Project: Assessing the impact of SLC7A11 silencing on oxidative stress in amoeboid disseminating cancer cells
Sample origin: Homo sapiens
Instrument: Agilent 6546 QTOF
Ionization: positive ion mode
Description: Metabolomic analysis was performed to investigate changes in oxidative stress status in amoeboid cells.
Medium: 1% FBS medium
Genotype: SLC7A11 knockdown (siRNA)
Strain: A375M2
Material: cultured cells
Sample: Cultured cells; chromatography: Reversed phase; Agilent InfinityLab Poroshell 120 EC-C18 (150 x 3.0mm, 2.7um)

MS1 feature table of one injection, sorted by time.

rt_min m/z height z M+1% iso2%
6.67 144.065 7.4e3 - - -
6.68 123.055 1.4e4 - - -
6.68 112.050 1.2e4 - - -
6.68 271.125 7.2e3 - - -
6.70 396.259 1.1e4 - - -
6.70 465.205 8.8e3 - - -
6.70 664.115 7.1e3 - - -
6.70 150.054 6.2e3 - - -
6.73 253.078 1.5e4 - - -
6.73 213.086 5.5e3 - - -
6.75 124.075 2.1e4 - - -
6.75 231.096 1.8e4 - - -
6.75 106.064 5.9e3 - - -
6.77 209.100 2.3e4 1 15 -
6.77 138.065 1.1e4 - - -
6.78 508.015 8.9e3 1 21 -
6.80 212.052 8.2e3 - - -
6.82 424.100 9.8e3 - - -
6.82 158.153 6.2e3 - - -
6.83 269.109 1.0e4 1 22 -
6.83 102.091 6.5e3 - - -
6.83 167.080 5.8e3 - - -
6.85 156.075 1.2e4 - - -
6.85 241.117 9.7e3 - - -
6.85 130.097 5.9e3 - - -
6.87 241.154 2.5e4 1 21 -
6.87 214.154 1.2e4 - - -
6.87 134.099 8.0e3 - - -
6.87 116.088 7.9e3 - - -
6.88 110.071 2.0e4 - - -
6.88 435.206 6.0e3 - - -
6.90 343.232 1.0e4 - - -
6.90 119.035 8.7e3 - - -
6.90 162.065 6.8e3 - - -
6.92 535.985 2.7e4 1 15 -
6.92 304.065 1.2e4 - - -
6.92 360.023 1.2e4 - - -
6.92 557.966 1.2e4 - - -
6.92 258.059 9.9e3 - - -
6.92 453.169 9.6e3 - - -
6.92 366.039 9.6e3 - - -
6.92 542.001 9.3e3 - - -
6.92 194.044 8.2e3 - - -
6.92 276.070 7.2e3 - - -
6.92 711.947 7.2e3 - - -
6.92 520.011 6.1e3 - - -
6.92 573.932 6.0e3 - - -
6.93 109.063 2.2e4 - - -
6.93 255.107 1.7e4 - - -
6.93 348.121 1.6e4 - - -
6.93 102.054 6.9e3 - - -
6.93 457.189 6.8e3 - - -
6.95 305.096 1.4e4 - - -
6.95 132.109 1.1e4 - - -
6.95 148.060 9.9e3 - - -
6.95 200.075 6.1e3 - - -
6.97 121.064 2.7e4 1 13 -
6.97 107.049 1.9e4 - - -
6.97 204.062 1.7e4 - - -
6.97 105.044 1.6e4 - - -
6.97 395.989 1.5e4 - - -
6.97 118.065 1.5e4 - - -
6.97 137.059 1.2e4 - - -
6.97 103.054 9.7e3 - - -
6.97 156.980 6.3e3 - - -
6.97 117.057 6.3e3 - - -
6.97 110.975 5.6e3 - - -
6.98 383.959 7.1e3 - - -
6.98 352.016 6.5e3 - - -
6.98 543.953 6.0e3 - - -
7.00 216.053 1.6e4 - - -
7.00 176.065 1.1e4 - - -
7.00 154.083 1.1e4 - - -
7.00 330.034 1.1e4 1 28 -
7.00 301.142 8.5e3 - - -
7.00 610.809 8.4e3 - - -
7.00 499.087 7.0e3 - - -
7.00 170.048 6.3e3 - - -
7.00 308.065 6.1e3 - - -
7.02 367.993 1.7e4 - - -
7.02 259.091 6.6e3 - - -
7.03 486.033 2.5e4 1 22 -
7.03 316.086 2.4e4 1 15 -
7.03 110.059 2.3e4 - - -
7.03 310.076 1.8e4 1 19 -
7.03 143.081 1.8e4 - - -
7.03 277.078 1.4e4 - - -
7.03 343.232 1.0e4 - - -
7.03 276.094 8.7e3 - - -
7.03 565.220 8.3e3 - - -
7.03 254.112 8.1e3 - - -
7.03 661.995 7.4e3 - - -
7.03 683.974 7.4e3 - - -
7.03 182.044 7.1e3 - - -
7.03 705.949 7.0e3 - - -
7.03 199.070 7.0e3 - - -
7.03 705.959 6.8e3 - - -
7.03 529.995 6.7e3 - - -
7.03 470.055 6.7e3 - - -
7.03 699.940 6.6e3 - - -
7.03 492.042 6.2e3 - - -
7.03 523.981 6.2e3 - - -
7.03 441.164 6.0e3 - - -
7.03 440.861 5.6e3 - - -
7.05 195.075 6.8e3 - - -
7.05 281.073 5.3e3 - - -
7.07 280.097 9.5e3 - - -
7.07 389.975 7.3e3 - - -
7.08 396.895 1.1e4 - - -
7.08 245.123 1.0e4 - - -
7.10 355.232 6.6e3 - - -
7.12 193.096 2.6e4 - - -
7.12 250.092 1.4e4 - - -
7.12 303.105 1.4e4 1 15 -
7.12 339.201 1.3e4 1 29 -
7.12 298.095 1.1e4 - - -
7.12 316.112 9.8e3 1 29 -
7.12 162.065 9.8e3 - - -
7.12 194.116 6.9e3 - - -
7.12 229.117 5.5e3 - - -
7.13 204.039 2.7e4 - - -
7.13 110.071 2.7e4 - - -
7.13 109.063 2.3e4 - - -
7.17 453.316 2.5e4 1 29 -
7.17 109.004 2.1e4 - - -
7.17 214.927 1.6e4 - - -
7.17 182.057 1.1e4 - - -
7.17 377.124 6.9e3 - - -
7.17 366.076 5.5e3 - - -
7.18 239.101 2.0e4 - - -
7.18 155.081 1.7e4 - - -
7.18 311.152 1.6e4 1 29 -
7.20 183.112 2.3e4 - - -
7.20 157.096 1.1e4 - - -
7.20 481.002 9.5e3 - - -
7.20 139.086 6.8e3 - - -
7.20 152.056 6.1e3 - - -
7.22 459.022 2.7e4 1 15 -
7.22 289.076 1.7e4 - - -
7.22 239.033 8.4e3 - - -
7.22 656.962 7.0e3 - - -
7.22 440.859 6.6e3 - - -
7.22 443.044 5.4e3 - - -
7.24 634.985 8.3e3 - - -
7.24 256.164 5.7e3 - - -
7.25 230.057 1.4e4 1 18 -
7.25 125.070 6.3e3 - - -
7.27 182.100 1.7e4 1 16 -
7.27 374.915 1.1e4 - - -
7.27 122.059 6.6e3 - - -
7.27 168.064 5.9e3 - - -
7.27 269.098 5.3e3 - - -
7.29 487.017 2.6e4 - - -
7.29 142.086 2.3e4 1 18 -
7.29 227.111 2.0e4 - - -
7.29 169.133 1.7e4 - - -
7.29 143.081 1.5e4 - - -
7.29 317.070 1.4e4 - - -
7.29 127.058 1.1e4 - - -
7.29 249.070 1.0e4 - - -
7.29 328.196 9.3e3 - - -
7.29 471.041 7.1e3 - - -
7.29 493.031 7.0e3 - - -
7.29 630.989 6.6e3 - - -
7.29 700.928 6.3e3 - - -
7.29 524.964 5.5e3 - - -
7.30 153.102 1.8e4 - - -
7.30 311.053 1.4e4 - - -
7.30 279.071 1.3e4 - - -
7.30 249.133 1.1e4 - - -
7.30 525.190 8.9e3 - - -
7.30 299.120 7.9e3 - - -
7.30 213.086 6.8e3 - - -
7.30 108.044 6.4e3 - - -
7.30 198.962 6.3e3 - - -
7.32 295.125 2.7e4 - - -
7.32 186.075 1.3e4 - - -
7.32 273.143 1.2e4 - - -
7.32 318.964 7.3e3 - - -
7.37 454.180 9.3e3 1 29 -
7.40 182.057 2.5e4 - - -
7.40 109.004 2.0e4 - - -
7.40 127.060 1.7e4 - - -
7.42 262.164 8.5e3 - - -
7.42 159.065 6.5e3 - - -
7.44 455.027 1.8e4 - - -
7.44 460.983 1.3e4 - - -
7.44 291.037 9.9e3 - - -
7.44 477.008 9.0e3 - - -
7.44 482.965 6.2e3 - - -
7.45 374.915 1.2e4 - - -
7.45 285.020 7.1e3 - - -
7.45 263.082 6.6e3 - - -
7.45 296.127 6.5e3 - - -
7.45 186.057 6.3e3 - - -
7.45 197.989 5.8e3 - - -
7.47 110.059 2.3e4 - - -
7.47 311.054 2.0e4 1 18 -
7.47 662.979 1.4e4 1 19 -
7.47 317.070 1.4e4 1 23 -
